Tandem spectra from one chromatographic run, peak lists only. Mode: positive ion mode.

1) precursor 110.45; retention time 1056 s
51.022/0.10;55.053/0.05;58.064/0.30;59.072/0.09;62.929/0.10;63.021/0.06;65.037/1.00;77.037/0.08;91.053/0.78;93.043/0.04

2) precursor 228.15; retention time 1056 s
55.051/0.68;55.053/0.75;57.067/0.85;57.069/0.71;77.037/0.81;79.053/1.00;91.051/0.62;91.054/0.64;93.068/0.91;119.082/0.74

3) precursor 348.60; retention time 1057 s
91.050/0.11;91.055/0.11;210.103/0.15;210.109/0.19;210.115/0.10;310.346/0.15;335.127/1.00;335.135/0.39;336.120/0.10;336.128/0.20

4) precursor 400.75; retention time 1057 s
164.914/0.21;164.919/0.28;164.923/0.25;283.261/1.00;283.276/0.19;284.262/0.19;284.266/0.15;284.271/0.18;309.274/0.17;372.347/0.18

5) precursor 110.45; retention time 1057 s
51.022/0.14;55.053/0.07;58.064/0.34;59.072/0.09;62.927/0.11;63.022/0.07;65.037/1.00;67.053/0.05;77.037/0.10;91.053/0.72

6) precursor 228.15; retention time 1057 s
55.053/0.99;57.068/0.65;77.037/0.65;79.055/0.65;91.051/0.82;93.068/1.00;93.070/0.65;95.083/0.50;105.069/0.60;109.101/0.53

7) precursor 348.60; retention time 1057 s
98.982/0.21;210.107/0.22;210.111/0.22;210.115/0.14;310.343/0.16;310.348/0.19;335.124/1.00;336.122/0.14;336.127/0.23;336.132/0.19

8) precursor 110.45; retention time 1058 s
51.022/0.12;55.053/0.06;58.064/0.42;59.072/0.09;62.927/0.16;63.021/0.07;65.037/1.00;77.037/0.15;80.971/0.07;91.054/0.71

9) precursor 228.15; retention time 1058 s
55.051/0.71;55.053/0.85;57.069/0.47;77.037/0.64;79.051/0.57;79.053/0.53;91.050/0.53;93.068/1.00;93.070/0.48;121.062/0.47

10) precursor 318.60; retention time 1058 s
91.053/1.00;98.981/0.09;98.985/0.11;135.042/0.07;135.045/0.08;149.018/0.20;149.021/0.44;161.092/0.07;312.357/0.10;313.363/0.07

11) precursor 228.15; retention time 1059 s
55.051/0.84;57.068/0.75;67.052/0.51;77.038/0.80;79.051/0.73;81.067/0.52;91.051/0.94;93.070/1.00;95.085/0.51;105.067/0.81

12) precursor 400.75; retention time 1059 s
164.919/0.35;186.910/0.16;283.257/0.85;283.261/1.00;284.264/0.28;309.274/0.21;309.281/0.15;309.286/0.15;327.078/0.22;399.179/0.22

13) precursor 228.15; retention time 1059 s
55.052/0.92;57.068/0.87;77.036/1.00;79.052/0.65;79.055/0.61;91.054/0.97;93.069/1.00;105.066/0.58;119.085/0.61;155.069/0.60

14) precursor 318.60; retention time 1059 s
91.051/1.00;91.055/0.72;98.982/0.48;98.988/0.18;135.041/0.18;149.021/0.56;149.026/0.21;161.096/0.23;215.023/0.19;312.362/0.21

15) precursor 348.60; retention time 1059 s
91.051/0.19;98.983/0.37;164.917/0.24;164.921/0.18;210.107/0.52;210.113/0.36;310.346/0.30;335.122/1.00;335.127/0.85;336.130/0.30

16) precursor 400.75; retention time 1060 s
57.068/0.23;164.917/0.40;164.923/0.27;164.926/0.32;164.930/0.18;283.264/1.00;283.268/0.56;284.262/0.20;284.266/0.20;379.251/0.20

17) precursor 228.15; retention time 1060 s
55.051/1.00;57.068/0.71;77.037/0.55;79.053/0.56;81.068/0.52;91.051/0.67;91.054/0.68;93.068/0.92;95.081/0.61;95.084/0.53

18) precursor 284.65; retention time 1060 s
57.069/0.31;57.073/0.09;58.064/0.09;60.080/1.00;71.082/0.11;119.084/0.12;201.044/0.12;201.048/0.09;228.051/0.09;279.095/0.09

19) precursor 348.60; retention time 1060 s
98.982/0.32;203.051/0.24;210.103/0.37;210.107/0.57;210.111/0.65;310.341/0.36;310.349/0.25;335.124/1.00;335.130/0.81;336.130/0.24

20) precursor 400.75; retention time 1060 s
164.917/0.53;164.923/0.27;164.928/0.16;186.912/0.16;283.259/1.00;283.264/0.87;284.259/0.19;284.264/0.15;284.269/0.20;309.279/0.15

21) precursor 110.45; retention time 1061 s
51.021/0.16;55.051/0.13;55.053/0.17;58.064/1.00;59.071/0.24;62.927/0.34;65.037/0.58;77.037/0.22;80.972/0.15;91.054/0.41

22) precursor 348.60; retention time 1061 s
91.053/0.36;98.983/0.37;164.917/0.33;203.049/0.34;210.109/1.00;210.117/0.37;310.336/0.35;332.332/0.52;335.122/0.97;336.125/0.53

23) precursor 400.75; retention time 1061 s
164.915/0.31;164.919/0.30;180.899/0.14;186.910/0.14;186.916/0.14;283.259/0.97;283.264/1.00;284.264/0.21;372.344/0.17;373.277/0.13

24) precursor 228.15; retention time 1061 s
55.052/1.00;57.068/0.91;77.036/0.88;79.053/0.71;91.053/0.86;93.066/0.73;93.069/0.88;95.083/0.62;105.066/0.59;105.069/0.66

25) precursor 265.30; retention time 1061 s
57.067/0.16;107.083/0.15;157.100/0.20;185.094/0.14;225.127/0.16;255.175/1.00;255.188/0.13;256.178/0.19;256.259/0.26;256.263/0.32

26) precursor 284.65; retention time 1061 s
57.068/0.36;58.064/0.11;60.080/1.00;69.067/0.21;71.082/0.14;71.085/0.14;95.081/0.11;201.042/0.12;201.046/0.17;279.088/0.11

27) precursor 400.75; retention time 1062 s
164.919/0.31;164.924/0.18;283.250/0.23;283.261/1.00;283.271/0.31;284.259/0.22;309.276/0.19;309.281/0.22;327.073/0.18;351.155/0.21

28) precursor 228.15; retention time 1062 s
55.052/0.95;55.056/0.60;57.068/0.92;77.037/0.84;79.052/0.57;81.069/0.64;91.053/1.00;93.066/0.79;95.083/0.67;119.082/0.61

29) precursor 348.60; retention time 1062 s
98.985/0.34;164.919/0.30;192.095/0.31;203.049/0.35;203.133/0.26;210.107/1.00;327.071/0.31;335.117/0.58;335.122/0.55;335.127/0.66

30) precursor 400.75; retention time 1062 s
133.097/0.15;164.917/0.28;164.921/0.25;186.911/0.13;283.261/1.00;283.269/0.67;284.266/0.21;311.294/0.14;394.333/0.14;399.182/0.15

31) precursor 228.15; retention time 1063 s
55.052/1.00;57.069/0.55;67.053/0.55;77.037/0.70;79.051/0.57;91.053/0.71;93.068/0.92;95.083/0.48;105.066/0.61;119.085/0.49

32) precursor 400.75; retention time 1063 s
164.917/0.35;164.926/0.16;283.247/0.20;283.259/0.69;283.264/1.00;284.257/0.22;284.266/0.23;284.271/0.16;327.076/0.14;399.182/0.14

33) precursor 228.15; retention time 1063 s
55.052/0.98;57.069/1.00;77.037/0.69;81.068/0.68;91.054/0.75;93.066/0.96;95.084/0.62;105.066/0.66;105.069/0.62;119.084/0.63

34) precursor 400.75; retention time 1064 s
164.917/0.46;164.928/0.25;184.885/0.16;186.909/0.15;203.133/0.15;283.261/1.00;284.266/0.18;284.274/0.16;306.857/0.15;327.071/0.24

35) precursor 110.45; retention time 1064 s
55.052/0.21;58.064/1.00;59.071/0.26;62.928/0.39;65.037/0.40;77.037/0.19;77.039/0.14;80.972/0.16;91.052/0.34;93.043/0.14

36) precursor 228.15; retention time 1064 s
55.053/0.77;57.068/1.00;67.053/0.58;77.037/0.93;79.052/0.65;91.051/0.56;91.054/0.59;93.069/0.68;105.067/0.63;119.083/0.61

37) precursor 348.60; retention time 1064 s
164.917/0.26;192.097/0.31;203.045/0.23;203.137/0.28;210.109/1.00;332.329/0.24;335.119/0.53;335.124/0.46;335.129/0.41;335.134/0.24

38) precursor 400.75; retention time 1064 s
89.060/0.21;164.915/0.39;164.921/0.40;164.928/0.28;283.254/0.48;283.259/1.00;283.266/0.94;283.273/0.49;284.266/0.33;284.271/0.28

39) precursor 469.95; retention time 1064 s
164.922/0.22;180.893/0.12;186.910/0.13;325.176/0.28;443.203/0.14;447.299/1.00;448.303/0.49;449.297/0.12;459.167/0.26;463.261/0.20

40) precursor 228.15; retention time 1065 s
55.052/0.82;57.070/0.70;67.053/0.52;77.037/0.94;79.052/0.57;81.069/0.54;91.051/0.69;93.067/1.00;93.070/0.62;105.067/0.57

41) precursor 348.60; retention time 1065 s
91.052/0.28;98.980/0.34;98.985/0.40;164.915/0.25;164.921/0.45;210.111/1.00;327.075/0.25;333.199/0.23;335.121/0.48;335.127/0.34

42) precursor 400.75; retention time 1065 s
107.082/0.23;164.917/0.54;164.930/0.21;283.259/1.00;283.263/0.94;283.275/0.35;284.257/0.21;284.261/0.26;309.281/0.22;372.344/0.22

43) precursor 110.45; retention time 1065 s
55.052/0.17;58.064/1.00;59.072/0.31;62.927/0.36;65.037/0.29;67.053/0.13;77.037/0.17;80.972/0.14;91.053/0.31;93.042/0.13

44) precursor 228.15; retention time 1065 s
55.052/0.83;55.054/0.68;57.068/0.76;77.038/0.85;91.053/1.00;93.066/0.78;93.069/0.79;93.073/0.68;105.069/0.68;107.051/0.63

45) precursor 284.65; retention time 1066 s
55.052/0.23;57.068/0.53;60.079/1.00;67.053/0.32;71.083/0.20;81.067/0.26;201.042/0.24;225.160/0.23;279.090/0.27;279.097/0.25

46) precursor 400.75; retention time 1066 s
164.917/0.29;164.922/0.32;164.928/0.19;283.261/1.00;283.266/0.60;284.264/0.24;284.268/0.17;309.276/0.19;327.078/0.24;379.226/0.21

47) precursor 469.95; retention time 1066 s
164.915/0.07;325.174/0.30;326.177/0.08;443.194/0.05;447.300/1.00;448.301/0.23;449.303/0.05;459.179/0.07;463.270/0.16;464.268/0.05

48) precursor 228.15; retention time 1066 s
55.052/0.92;57.069/0.87;77.038/0.64;79.053/0.75;91.054/0.78;93.069/0.81;105.067/0.57;107.046/0.57;119.082/1.00;121.100/0.57

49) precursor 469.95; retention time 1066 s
164.917/0.04;325.174/0.28;326.177/0.05;443.212/0.05;447.297/1.00;448.301/0.19;449.297/0.05;459.170/0.05;463.270/0.12;464.280/0.04

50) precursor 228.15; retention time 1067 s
55.052/0.99;57.068/1.00;77.037/0.75;79.051/0.65;91.053/0.77;93.067/0.80;93.070/1.00;105.067/0.79;169.099/0.64;169.104/0.64

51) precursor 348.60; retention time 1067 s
98.981/0.40;164.913/0.33;164.917/0.38;164.924/0.42;192.095/0.34;210.109/1.00;210.117/0.48;327.075/0.37;327.081/0.36;335.127/0.52

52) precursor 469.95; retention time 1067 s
164.917/0.03;325.179/0.27;326.182/0.05;443.206/0.02;447.297/1.00;448.301/0.24;449.312/0.05;459.170/0.02;459.182/0.03;463.276/0.10

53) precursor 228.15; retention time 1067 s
55.016/0.50;55.052/1.00;57.068/0.65;81.067/0.54;91.051/0.81;93.067/0.76;95.084/0.50;105.069/0.78;143.082/0.58;169.100/0.53

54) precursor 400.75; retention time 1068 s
55.015/0.25;55.018/0.41;164.919/0.32;164.926/0.24;225.108/0.32;283.252/0.23;283.259/0.78;283.264/1.00;283.268/0.49;297.276/0.24

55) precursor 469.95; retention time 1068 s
325.179/0.25;326.182/0.05;447.300/1.00;448.307/0.20;449.309/0.03;463.273/0.13;464.274/0.03

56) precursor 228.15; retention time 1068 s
55.016/0.87;57.067/0.81;77.036/0.70;79.052/0.85;91.051/1.00;93.067/0.95;105.067/0.87;119.082/0.66;143.085/0.72;169.099/0.88

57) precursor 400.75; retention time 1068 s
55.017/0.60;164.913/0.40;164.917/0.69;164.921/0.41;164.924/0.40;225.112/0.37;283.261/1.00;283.266/0.82;327.073/0.35;393.299/0.39

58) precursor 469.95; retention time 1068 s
325.177/0.28;326.175/0.05;447.300/1.00;448.301/0.23;449.300/0.03;463.273/0.13;464.274/0.03

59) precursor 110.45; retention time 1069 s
55.052/0.16;58.064/1.00;59.073/0.27;62.928/0.31;65.037/0.24;67.053/0.10;77.038/0.16;80.971/0.18;91.053/0.25;93.043/0.11

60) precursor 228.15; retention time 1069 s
55.053/1.00;57.069/0.90;77.036/0.95;79.050/0.83;79.055/0.74;91.051/0.78;93.069/0.94;105.066/0.77;143.083/0.75;169.099/0.82

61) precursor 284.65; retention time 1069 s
57.068/0.95;60.077/0.66;60.081/0.92;169.100/0.58;183.112/0.51;183.116/0.59;225.152/0.49;225.160/1.00;225.165/0.95;225.169/0.55

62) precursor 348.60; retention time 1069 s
57.068/0.28;192.097/0.26;203.053/0.29;210.107/1.00;270.136/0.39;270.141/0.38;327.078/0.32;335.119/0.33;335.127/0.47;340.359/0.28

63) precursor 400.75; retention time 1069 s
55.016/0.62;81.068/0.33;164.917/0.43;164.921/0.43;164.924/0.36;225.106/0.33;225.114/0.54;283.259/1.00;283.266/0.70;283.271/0.50

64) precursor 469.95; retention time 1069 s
164.919/0.02;325.177/0.24;326.187/0.04;447.300/1.00;448.304/0.20;449.309/0.03;463.270/0.09;464.277/0.02

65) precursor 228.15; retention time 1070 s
55.053/0.94;57.067/0.78;57.069/0.81;77.037/0.97;79.052/0.89;81.068/0.76;91.053/1.00;93.069/0.94;105.069/0.95;143.082/0.95

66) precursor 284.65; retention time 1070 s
60.080/0.72;93.069/0.36;143.083/0.34;169.099/0.43;171.116/0.37;183.111/0.41;183.114/0.45;183.118/0.38;201.048/0.38;225.163/1.00

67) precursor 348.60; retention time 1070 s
98.982/0.57;98.985/0.48;210.109/1.00;210.113/0.74;210.117/0.44;270.132/0.50;270.141/0.79;327.076/0.36;327.086/0.37;335.129/0.44

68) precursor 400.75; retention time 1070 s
55.016/0.67;81.067/0.33;164.921/0.82;225.110/0.50;225.118/0.34;283.261/1.00;283.266/1.00;297.280/0.43;309.274/0.33;372.350/0.32

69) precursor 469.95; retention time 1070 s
325.182/0.22;326.180/0.05;443.182/0.02;447.300/1.00;448.301/0.18;449.303/0.03;463.273/0.09;464.274/0.02

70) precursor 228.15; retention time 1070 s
55.052/0.72;57.069/0.78;77.037/0.70;79.052/0.56;81.069/0.56;91.051/1.00;93.068/0.79;95.084/0.56;105.069/0.78;169.102/0.54

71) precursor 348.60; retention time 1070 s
210.109/1.00;210.115/0.62;270.136/0.77;270.143/1.00;271.143/0.51;271.150/0.54;271.155/0.41;327.073/0.42;327.078/0.64;335.124/0.54

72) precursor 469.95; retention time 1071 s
325.177/0.24;326.185/0.05;443.188/0.04;447.300/1.00;448.304/0.23;449.309/0.03;463.276/0.10;464.277/0.03

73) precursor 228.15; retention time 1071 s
55.016/0.53;55.053/1.00;57.069/0.87;77.037/0.65;79.055/0.61;81.068/0.53;91.051/0.95;93.069/0.79;105.069/0.52;169.099/0.56

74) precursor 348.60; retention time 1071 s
98.983/0.20;164.917/0.22;210.107/0.72;242.111/0.23;243.112/0.26;256.128/0.24;270.141/1.00;271.138/0.48;272.150/0.35;335.129/0.25

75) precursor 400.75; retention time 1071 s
55.017/0.44;55.019/0.26;164.915/0.35;164.919/0.51;225.110/0.31;283.259/1.00;283.263/0.74;309.276/0.26;309.283/0.26;372.352/0.27

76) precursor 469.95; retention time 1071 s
164.919/0.02;325.177/0.22;326.182/0.04;443.185/0.06;447.299/1.00;448.304/0.20;449.300/0.04;459.170/0.04;463.270/0.09;464.271/0.03

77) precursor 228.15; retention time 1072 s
55.051/0.67;55.053/0.91;57.067/0.91;67.052/0.60;79.053/0.63;91.051/1.00;93.070/0.67;105.067/0.72;143.085/0.71;145.100/0.66

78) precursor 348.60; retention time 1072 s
98.983/0.16;210.111/0.31;242.102/0.14;242.111/0.15;243.119/0.23;270.138/1.00;271.148/0.48;272.156/0.18;327.075/0.14;335.127/0.13

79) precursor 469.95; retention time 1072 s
164.917/0.03;325.179/0.25;326.177/0.07;443.182/0.13;447.296/1.00;448.304/0.21;449.306/0.04;459.161/0.05;459.173/0.05;463.273/0.11

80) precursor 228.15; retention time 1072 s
55.051/0.80;55.053/1.00;57.068/0.87;77.038/0.71;91.052/0.88;93.067/0.57;95.084/0.71;105.067/0.81;105.070/0.60;143.085/0.65

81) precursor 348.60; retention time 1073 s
210.107/0.28;210.111/0.31;242.107/0.26;243.108/0.18;243.112/0.23;243.119/0.22;270.141/1.00;271.143/0.48;272.150/0.20;272.157/0.18

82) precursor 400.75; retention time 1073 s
55.018/0.33;81.068/0.23;164.921/0.44;225.108/0.22;225.112/0.33;283.259/1.00;283.263/0.89;283.273/0.34;309.276/0.33;327.080/0.24

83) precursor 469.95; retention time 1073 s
164.921/0.06;325.171/0.27;326.180/0.06;443.179/0.22;444.188/0.07;447.299/1.00;448.301/0.23;449.297/0.05;459.167/0.12;463.270/0.11

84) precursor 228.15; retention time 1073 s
55.052/0.94;57.068/0.92;69.068/0.67;77.037/0.83;79.053/0.80;81.069/0.68;91.052/1.00;91.055/0.73;93.069/0.91;93.072/0.69

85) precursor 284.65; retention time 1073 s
57.068/0.63;60.079/1.00;93.066/0.53;109.097/0.53;119.084/0.53;157.098/0.54;183.112/0.52;201.046/0.89;225.158/0.55;225.162/0.76

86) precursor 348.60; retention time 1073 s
98.982/0.09;164.919/0.08;192.101/0.07;210.107/0.19;242.113/0.11;243.117/0.28;256.124/0.11;270.141/1.00;271.143/0.47;272.154/0.19

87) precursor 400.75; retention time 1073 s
142.936/0.50;142.939/0.38;164.917/0.58;164.924/0.69;164.928/0.34;283.252/0.46;283.259/0.89;283.263/1.00;383.192/0.34;399.179/0.45

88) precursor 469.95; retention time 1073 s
164.919/0.07;325.179/0.24;326.180/0.07;443.185/0.43;444.182/0.10;447.297/1.00;448.301/0.23;459.161/0.19;461.158/0.06;463.273/0.12

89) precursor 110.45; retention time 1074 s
55.052/0.19;58.064/1.00;59.072/0.24;62.927/0.30;65.037/0.35;77.036/0.15;77.038/0.18;80.973/0.15;91.054/0.23;93.043/0.15

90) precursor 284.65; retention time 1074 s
57.068/0.96;60.079/1.00;60.082/0.58;69.067/0.62;81.068/0.51;95.085/0.52;149.024/0.49;201.044/0.75;225.160/0.74;279.092/0.52

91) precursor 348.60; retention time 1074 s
210.105/0.10;210.109/0.15;242.107/0.12;242.111/0.14;243.117/0.23;256.122/0.09;270.141/1.00;271.134/0.10;271.148/0.38;272.154/0.18

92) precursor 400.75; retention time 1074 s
91.051/0.44;142.936/0.66;142.939/0.35;164.919/0.69;283.256/0.78;283.263/1.00;283.268/0.76;283.275/0.35;309.276/0.41;399.170/0.39

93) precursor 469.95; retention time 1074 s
164.919/0.10;325.179/0.35;326.187/0.09;443.185/0.75;444.188/0.18;445.179/0.14;447.297/1.00;448.304/0.21;459.167/0.25;463.270/0.16

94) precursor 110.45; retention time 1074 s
55.053/0.19;58.064/1.00;59.072/0.29;62.927/0.31;65.037/0.34;77.037/0.17;79.053/0.13;80.972/0.15;91.054/0.23;93.043/0.15

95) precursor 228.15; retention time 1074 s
55.053/0.69;57.068/1.00;67.053/0.55;77.036/0.71;77.038/0.72;79.052/0.65;91.051/0.86;93.067/0.69;105.067/0.64;133.096/0.57

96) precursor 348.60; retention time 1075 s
98.983/0.25;210.105/0.16;242.107/0.20;243.112/0.23;256.124/0.12;270.141/1.00;271.143/0.40;272.152/0.15;335.134/0.07;341.209/0.11

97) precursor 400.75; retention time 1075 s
142.936/0.47;164.917/0.35;164.922/0.32;164.926/0.20;283.261/1.00;309.273/0.20;309.278/0.27;309.286/0.22;399.176/0.20;399.187/0.24

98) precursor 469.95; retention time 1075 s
164.921/0.10;325.174/0.17;443.185/1.00;444.185/0.18;445.182/0.12;447.300/0.54;448.301/0.14;459.164/0.33;461.161/0.09;463.267/0.11

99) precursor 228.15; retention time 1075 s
55.053/1.00;57.067/0.78;57.069/0.75;67.052/0.78;77.037/0.76;79.051/0.73;91.051/0.78;91.054/0.80;93.067/0.72;105.068/0.77

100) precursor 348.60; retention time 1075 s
210.109/0.20;242.104/0.16;243.117/0.33;270.138/1.00;271.143/0.38;271.148/0.39;271.155/0.21;272.147/0.15;272.152/0.23;272.156/0.17

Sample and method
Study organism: Water
Method: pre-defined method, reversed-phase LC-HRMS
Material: river water passive sampler extract
Repository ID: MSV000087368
